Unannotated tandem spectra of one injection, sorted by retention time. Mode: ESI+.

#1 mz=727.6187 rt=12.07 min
158.9639 35
193.0866 36
201.9536 34
209.0327 41
226.9490 100
337.1504 43
352.8940 34
389.0220 36
420.8801 43
455.3070 36
474.0412 36
524.8250 40
526.3108 35
527.9051 36
592.8064 39
627.3033 36
685.4117 50
685.5062 35

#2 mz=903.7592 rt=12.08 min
158.9615 36
175.1116 11
226.9513 100
265.9624 18
270.9857 13
283.2605 13
294.9426 16
333.2162 11
362.9271 21
469.3783 11
498.9040 24
632.8223 12
634.8749 32
635.8778 15
702.8568 23
770.8428 25
838.8235 14
901.6649 11

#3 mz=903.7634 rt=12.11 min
158.9608 9
188.9225 9
216.0984 12
226.9518 100
362.9246 24
407.2263 9
430.9065 11
498.8901 13
510.5458 17
566.8903 15
621.0720 9
623.3203 9
630.5342 9
634.8851 16
699.9151 9
702.8577 18
770.8425 32
872.5833 9

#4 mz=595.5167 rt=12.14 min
147.9146 30
155.1841 33
158.9604 51
167.0731 29
185.0844 33
226.9510 79
254.2866 27
294.9341 55
362.9273 56
430.9061 40
457.3713 31
469.2489 29
525.2858 100
526.3013 44
527.3409 29
551.3264 30
556.4493 28
593.4848 38

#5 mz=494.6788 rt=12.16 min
158.9625 24
185.0766 16
195.0997 8
226.9518 100
242.2474 17
242.2862 16
256.2667 9
260.8726 8
352.9797 10
362.9268 26
381.8029 9
449.1908 13
455.3045 21
463.2802 14
491.2960 10
492.2953 27
492.5302 11
492.7822 12

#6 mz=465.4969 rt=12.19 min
142.0549 14
155.0704 14
158.9621 28
199.1001 17
226.9518 32
231.0843 14
257.1454 13
355.9319 16
368.7828 14
373.2055 13
396.2289 15
430.9071 16
445.3754 22
449.4832 14
463.1681 25
463.2785 100
463.3830 16
463.7809 47

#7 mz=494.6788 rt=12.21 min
108.0816 20
156.9892 18
158.9625 19
226.9523 100
242.2470 29
250.0794 21
255.2855 18
268.3070 21
270.3112 50
318.7956 24
327.3440 18
398.2912 19
434.2303 22
437.8409 19
451.7980 22
464.5364 21
467.1346 22
493.0331 30

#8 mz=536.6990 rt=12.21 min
129.9860 24
159.9700 23
196.2049 25
225.0566 24
254.2914 24
265.9626 95
282.3171 100
284.2986 73
285.2960 30
339.2144 25
366.4291 25
458.9397 38
471.7980 28
489.8660 24
494.5294 36
495.5398 28
520.5792 68
534.5622 68

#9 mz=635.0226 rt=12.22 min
130.1587 13
131.1635 13
158.9625 98
159.9674 13
226.9504 93
227.9598 19
359.8732 13
362.9284 77
363.9290 25
364.9375 14
429.9289 13
430.9156 100
462.8654 16
498.8981 23
569.3164 24
631.4201 13
633.4142 27
633.4512 23

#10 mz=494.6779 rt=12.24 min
124.1065 11
158.9639 18
200.8678 11
226.9514 100
240.2729 11
242.2836 12
256.2600 18
259.2276 10
270.2735 10
296.3426 12
297.0040 11
359.9724 14
362.9276 30
374.7343 10
430.9223 13
491.4100 11
492.2422 10
492.2952 10

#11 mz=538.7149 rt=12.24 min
135.0031 6
158.9654 7
226.9525 8
226.9897 8
256.2664 8
265.9653 28
268.2988 6
282.3177 19
283.3139 6
284.2957 11
336.9234 6
401.9375 8
402.9377 7
476.9534 8
494.5297 24
520.5901 14
521.5872 9
536.5755 100

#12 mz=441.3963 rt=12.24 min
108.0550 37
122.0976 41
199.1765 37
243.1250 37
265.9566 38
304.9789 41
314.1747 38
317.0804 37
373.1505 49
373.1874 41
396.4127 37
397.3373 70
399.2277 49
438.2561 62
438.3253 44
438.4994 68
439.2386 81
439.5045 100

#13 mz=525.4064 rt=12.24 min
106.9492 40
107.9681 35
108.0839 37
184.8879 37
226.9584 40
254.1367 34
256.9580 39
268.2953 43
270.3193 45
282.3203 50
287.1530 41
455.2571 43
484.3562 35
522.5565 73
522.5939 100
522.8071 42
523.2886 93
523.5994 87

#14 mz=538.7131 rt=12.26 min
226.9521 9
257.2614 8
265.9632 49
270.9677 8
282.3189 10
283.3205 8
284.2961 16
336.9205 8
401.9425 7
438.9425 8
494.5312 14
495.5397 13
521.5790 7
535.3305 10
535.5596 8
535.5919 10
536.4717 8
536.5759 100

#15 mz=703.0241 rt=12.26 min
116.9124 7
129.9913 7
158.9638 52
226.9513 64
228.9638 7
271.0889 7
289.2138 8
362.9233 32
430.9139 100
431.0081 8
455.2151 7
463.3212 8
498.8991 18
566.8901 15
569.3262 10
634.8683 10
701.3499 9
701.4056 15

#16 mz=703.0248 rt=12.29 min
158.9628 47
226.9501 69
245.2200 7
257.0946 8
294.9358 8
304.2827 8
362.9218 40
363.9329 9
366.0219 10
404.8866 7
430.9113 100
432.9288 11
456.9047 7
498.8926 18
566.8872 12
581.5095 7
620.4043 10
701.4052 9

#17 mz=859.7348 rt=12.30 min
158.9616 34
200.9537 19
226.9484 100
265.9661 22
362.9234 32
401.9390 26
411.3560 18
430.9082 39
443.3057 18
469.9146 18
501.9243 21
546.5095 18
566.8883 21
609.4720 19
787.8713 18
856.2047 40
857.2040 24
857.6801 24

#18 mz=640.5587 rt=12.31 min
108.0817 52
130.1558 33
158.9591 51
169.0486 39
175.1151 39
200.0661 36
225.0749 36
271.1422 33
298.2718 40
311.2975 34
505.2285 32
535.5917 38
569.3029 100
570.3027 77
572.2923 33
575.4860 38
589.4260 38
638.4001 38

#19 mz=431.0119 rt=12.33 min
158.9635 14
161.9516 5
195.1250 4
226.9514 100
228.9870 4
232.0563 4
265.9591 5
294.9345 6
300.9597 3
311.2878 4
345.1476 3
362.9299 11
375.2109 4
389.0220 3
415.2491 5
427.2843 3
428.7415 5
429.3145 13

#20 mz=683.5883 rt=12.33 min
163.1185 56
173.1171 79
174.0766 62
221.0788 61
225.0686 69
226.9508 100
233.9089 55
373.2094 60
383.3289 65
412.0564 65
429.2278 64
599.3150 62
613.3456 93
613.3913 61
614.3304 80
679.4592 56
680.4118 72
681.4464 59

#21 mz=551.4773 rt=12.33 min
117.0884 5
145.1115 6
158.9674 5
208.1513 6
256.2688 5
287.1454 9
362.7097 5
397.2317 5
425.2237 5
481.2645 6
483.2982 5
492.5457 10
508.5428 100
509.5493 27
530.5593 6
548.5815 5
549.0129 5
549.4853 9

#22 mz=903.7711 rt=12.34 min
158.9650 22
174.9493 9
226.9511 100
243.9409 11
284.2643 10
294.9435 14
355.2942 9
362.9262 23
430.9135 36
449.1824 10
470.3051 9
498.8971 12
502.8722 9
544.0543 10
634.8817 33
702.8694 26
770.8452 13
901.5463 18

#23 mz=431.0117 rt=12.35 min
81.9993 3
110.1498 4
141.1272 4
158.9613 20
221.1460 3
226.9516 100
226.9985 5
227.9288 3
227.9547 6
324.1986 4
362.9258 6
397.7394 4
399.2297 5
428.3197 3
428.3840 3
429.1957 4
429.2488 8
429.3218 17

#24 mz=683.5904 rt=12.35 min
158.9650 100
226.9509 89
231.0939 70
311.2855 57
362.9294 57
394.2440 54
399.3199 72
448.9065 56
454.2001 54
496.3444 58
515.7651 66
614.3268 71
663.4619 67
680.4930 70
680.8958 93
681.4198 77
681.5574 96
681.6247 90

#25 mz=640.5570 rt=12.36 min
108.0818 49
122.1018 46
136.1070 48
165.0175 48
226.9495 62
245.1050 52
261.1241 46
265.9583 47
401.9298 68
406.1493 51
434.9467 47
454.3316 47
469.9178 48
505.2095 46
569.3238 100
637.3946 71
637.4924 69
638.6650 51

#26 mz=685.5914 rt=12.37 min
158.9642 5
177.0482 6
183.1011 5
221.0839 7
226.9473 13
243.9384 9
305.1030 5
391.2957 5
413.0274 6
430.9064 5
469.9266 7
498.8804 5
527.2891 5
614.3591 5
619.4608 5
682.4308 6
682.9507 5
683.4348 100

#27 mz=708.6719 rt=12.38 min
226.9505 22
228.9544 11
362.9278 15
383.1422 12
439.2022 27
440.2142 17
495.2629 100
496.2701 37
514.8801 11
551.3304 51
552.3289 19
553.3497 17
607.3873 34
663.4561 59
664.4532 26
665.4617 16
666.4574 14
705.5178 11

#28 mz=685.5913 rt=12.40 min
294.9439 8
362.9301 7
430.9193 13
496.2667 7
665.4600 8
682.4249 7
683.4386 100

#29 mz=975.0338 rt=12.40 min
158.9610 15
226.9515 100
265.9603 13
273.0551 9
294.9389 18
298.0961 9
315.1043 37
362.9244 28
430.9102 16
431.9156 17
441.3004 12
498.8979 12
566.8842 15
673.8697 9
702.8641 32
770.8450 13
818.3782 9
838.8400 30

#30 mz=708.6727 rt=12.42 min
226.9508 4
383.1387 4
439.2027 25
440.2074 6
495.2658 100
496.2684 32
497.2737 7
551.3295 51
552.3314 16
553.3346 4
607.3895 19
608.3903 11
663.4543 75
664.4563 46
665.4571 12
707.1276 4

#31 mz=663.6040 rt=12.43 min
158.9616 21
225.0662 17
226.9504 55
255.0668 12
307.1067 11
362.9243 19
430.9018 23
439.2018 67
440.2067 24
456.8419 15
495.2646 100
496.2672 26
497.2742 24
551.3323 19
552.3146 13
552.3422 11
607.3923 29
608.3901 30

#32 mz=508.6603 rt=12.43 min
131.1210 22
253.0846 23
256.2617 100
257.2679 24
282.3206 26
284.2916 56
285.2994 26
319.3412 23
340.3523 38
405.8408 26
421.9103 26
438.2445 32
439.1545 23
440.1642 25
441.3007 58
453.7934 29
478.5102 23
492.5529 34

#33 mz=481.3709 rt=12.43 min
210.0393 48
226.9482 39
277.9056 29
292.1852 46
297.1548 37
300.3222 33
337.1114 41
441.3096 79
442.2985 100
478.7801 68
478.9456 42
479.2025 45
479.2600 41
479.3611 88

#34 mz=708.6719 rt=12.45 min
226.9508 3
363.1739 3
383.1381 6
439.2010 28
440.2056 8
495.2645 100
496.2672 25
497.2703 8
551.3263 53
552.3292 19
607.3895 24
608.3914 9
663.4543 80
664.4558 51
665.4559 11
666.4636 3

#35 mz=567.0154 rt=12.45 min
157.0120 9
158.9627 52
170.9644 7
226.9517 100
227.9548 14
265.9791 8
284.3040 7
294.9360 20
295.1037 8
295.9520 9
362.9246 29
363.9292 10
375.2502 8
399.3053 9
430.9112 33
431.9120 13
564.6479 11
565.3344 10

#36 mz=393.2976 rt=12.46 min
158.9643 89
189.0504 89
226.9536 89
257.0822 74
260.1573 87
261.1209 70
281.2191 78
322.9639 85
325.2313 67
354.9950 100
358.2339 94
391.2018 83
391.2739 80

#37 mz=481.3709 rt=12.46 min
200.1182 32
213.9502 28
232.1326 34
239.1513 42
283.0071 29
312.0970 26
347.0213 28
398.8919 28
414.2493 33
431.9083 38
441.2971 100
443.2962 28
443.3339 32
473.0242 31
478.2489 33
478.3968 26
479.2810 34
479.3302 28

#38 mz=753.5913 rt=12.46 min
91.9985 9
94.0644 26
158.9677 9
176.9290 9
226.9513 52
362.9244 9
419.2536 7
424.7718 8
469.9265 9
498.9011 15
683.4359 10
685.4303 100
686.4401 48
687.4084 11
687.4498 12
710.4136 9
749.4972 8
751.4791 10

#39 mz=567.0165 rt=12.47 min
90.9732 15
158.9643 57
162.9913 12
226.9519 100
282.3130 10
294.9404 30
295.9625 10
325.1328 9
362.9270 89
363.9377 14
430.9133 59
498.8932 14
507.5872 11
519.2581 9
553.4881 9
564.6039 12
565.2783 11
565.3522 28

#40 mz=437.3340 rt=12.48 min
166.0195 49
195.1321 81
200.9732 46
226.9464 54
232.9805 63
270.3174 61
300.9552 41
300.9794 51
310.1265 51
320.8649 32
320.8875 100
321.1304 46
341.1659 56
434.3005 51
435.2220 31
435.2627 48

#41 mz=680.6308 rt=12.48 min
135.1162 9
226.9543 12
251.0610 10
383.1405 14
420.2345 10
430.9300 10
439.2045 27
495.2677 86
496.2729 52
551.3282 56
552.3343 13
607.3832 22
608.3912 11
663.4580 100
664.4582 45
665.4614 23
678.4364 14
678.4831 14

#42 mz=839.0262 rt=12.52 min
158.9979 16
173.1179 37
174.1190 6
227.0024 100
228.0058 10
229.0122 8
295.0031 18
363.0073 22
431.0069 25
494.6760 8
499.0164 9
567.0165 41
635.0219 21
703.0244 28
704.0092 12
771.0237 24
771.6671 10
771.7114 7

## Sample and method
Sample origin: Cyanobacteria
Mass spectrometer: maXis
Study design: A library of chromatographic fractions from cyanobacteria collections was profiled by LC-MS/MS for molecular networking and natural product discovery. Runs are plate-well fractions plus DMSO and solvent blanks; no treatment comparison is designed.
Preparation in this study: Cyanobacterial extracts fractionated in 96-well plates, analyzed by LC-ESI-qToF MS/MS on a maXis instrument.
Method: LC-ESI-qToF MS/MS, maXis
Title: Cyanobacteria
Accession: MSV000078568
